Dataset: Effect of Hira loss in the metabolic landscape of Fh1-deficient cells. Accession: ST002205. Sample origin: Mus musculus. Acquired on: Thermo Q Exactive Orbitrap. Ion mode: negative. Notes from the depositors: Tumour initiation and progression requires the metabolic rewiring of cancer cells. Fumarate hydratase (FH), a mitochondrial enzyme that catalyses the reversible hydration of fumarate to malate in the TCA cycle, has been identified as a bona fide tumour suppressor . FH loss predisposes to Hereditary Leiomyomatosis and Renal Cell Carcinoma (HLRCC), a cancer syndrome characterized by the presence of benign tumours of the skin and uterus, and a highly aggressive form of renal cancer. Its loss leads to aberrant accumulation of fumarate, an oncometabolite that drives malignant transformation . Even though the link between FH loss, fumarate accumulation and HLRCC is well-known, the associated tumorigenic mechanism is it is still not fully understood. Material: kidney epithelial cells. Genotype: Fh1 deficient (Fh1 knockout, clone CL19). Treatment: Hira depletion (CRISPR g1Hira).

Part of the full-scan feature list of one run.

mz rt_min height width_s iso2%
332.860 11.75 9.3e4 9 -
83.014 11.75 8.5e4 39 -
198.992 11.77 1.8e5 30 -
152.987 11.77 1.4e5 35 -
88.988 11.77 1.2e5 15 -
399.047 11.77 1.0e5 7 -
93.035 11.79 1.1e6 9 -
231.028 11.79 2.8e5 8 -
140.012 11.79 8.9e4 9 -
326.989 11.81 4.8e5 13 -
182.997 11.81 1.5e5 13 -
171.103 11.83 1.5e5 39 -
234.969 11.83 1.2e5 7 -
125.097 11.83 9.7e4 14 -
152.927 11.83 8.8e4 6 -
136.950 11.83 8.2e4 6 -
573.968 11.83 8.2e4 7 -
118.952 11.85 2.8e5 45 -
135.945 11.85 2.3e5 51 -
96.944 11.85 2.1e5 9 -
125.900 11.85 2.1e5 12 -
221.060 11.85 1.0e5 8 -
96.966 11.87 7.1e5 13 -
280.036 11.87 6.5e5 16 -
194.939 11.87 6.4e5 8 -
406.035 11.87 4.5e5 13 -
176.928 11.87 3.6e5 6 -
586.855 11.87 2.7e5 27 -
524.000 11.87 2.7e5 17 -
513.824 11.87 2.0e5 14 -
432.857 11.87 1.8e5 14 -
378.013 11.87 1.8e5 9 -
475.990 11.87 1.7e5 14 -
352.891 11.87 1.4e5 9 -
310.054 11.87 1.4e5 7 -
140.977 11.87 1.2e5 10 -
176.951 11.87 1.0e5 7 -
132.946 11.87 9.6e4 21 -
684.832 11.87 8.4e4 6 -
311.169 11.87 8.4e4 20 -
93.009 11.87 8.3e4 17 -
236.903 11.89 9.6e5 13 -
314.881 11.89 6.1e5 9 -
504.013 11.89 2.9e5 32 -
474.814 11.89 2.4e5 16 -
554.780 11.89 1.6e5 9 -
255.913 11.89 1.6e5 9 -
514.824 11.89 1.5e5 13 -
732.723 11.89 1.4e5 7 -
200.944 11.89 1.1e5 15 -
444.830 11.89 1.1e5 9 -
180.952 11.89 8.9e4 8 -
416.843 11.89 8.3e4 12 -
216.929 11.91 6.2e5 25 -
175.947 11.91 2.5e5 27 -
198.918 11.91 2.3e5 25 -
316.869 11.91 1.7e5 15 -
256.911 11.91 1.6e5 10 -
73.232 11.91 1.4e5 12 -
128.072 11.91 8.8e4 8 -
185.902 11.91 8.7e4 8 -
138.971 11.91 8.6e4 22 -
394.847 11.93 3.8e5 15 -
169.850 11.93 2.8e5 206 -
167.852 11.93 2.3e5 83 -
296.870 11.93 8.9e4 10 -
158.926 11.95 9.3e5 20 -
404.054 11.95 6.8e5 17 -
488.879 11.95 5.1e5 29 -
176.944 11.95 3.3e5 18 -
415.846 11.95 2.1e5 12 -
652.758 11.95 1.8e5 13 -
398.887 11.95 1.8e5 12 -
96.009 11.95 1.4e5 6 -
136.962 11.95 1.3e5 15 -
314.906 11.97 6.3e5 30 -
178.940 11.97 5.9e5 16 -
195.951 11.97 2.5e5 12 -
322.045 11.97 1.6e5 8 -
166.975 11.97 1.2e5 6 -
138.020 11.98 8.8e5 356 -
412.883 11.98 6.1e5 32 -
510.861 11.98 2.3e5 32 -
326.092 11.98 1.9e5 8 -
136.986 11.98 1.4e5 6 -
336.063 11.98 1.4e5 8 -
87.009 12.00 1.1e6 12 -
203.068 12.00 2.7e5 12 -
145.051 12.00 1.5e5 5 -
230.991 12.02 3.9e5 10 -
119.035 12.02 3.2e5 415 -
238.977 12.02 1.6e5 13 -
96.979 12.02 1.5e5 6 -
122.033 12.02 1.3e5 16 -
96.976 12.02 1.2e5 19 -
357.000 12.04 4.9e5 20 -
80.965 12.04 3.3e5 37 -
116.035 12.04 1.4e5 6 -
125.025 12.04 1.4e5 5 -
129.033 12.06 4.7e5 100 -
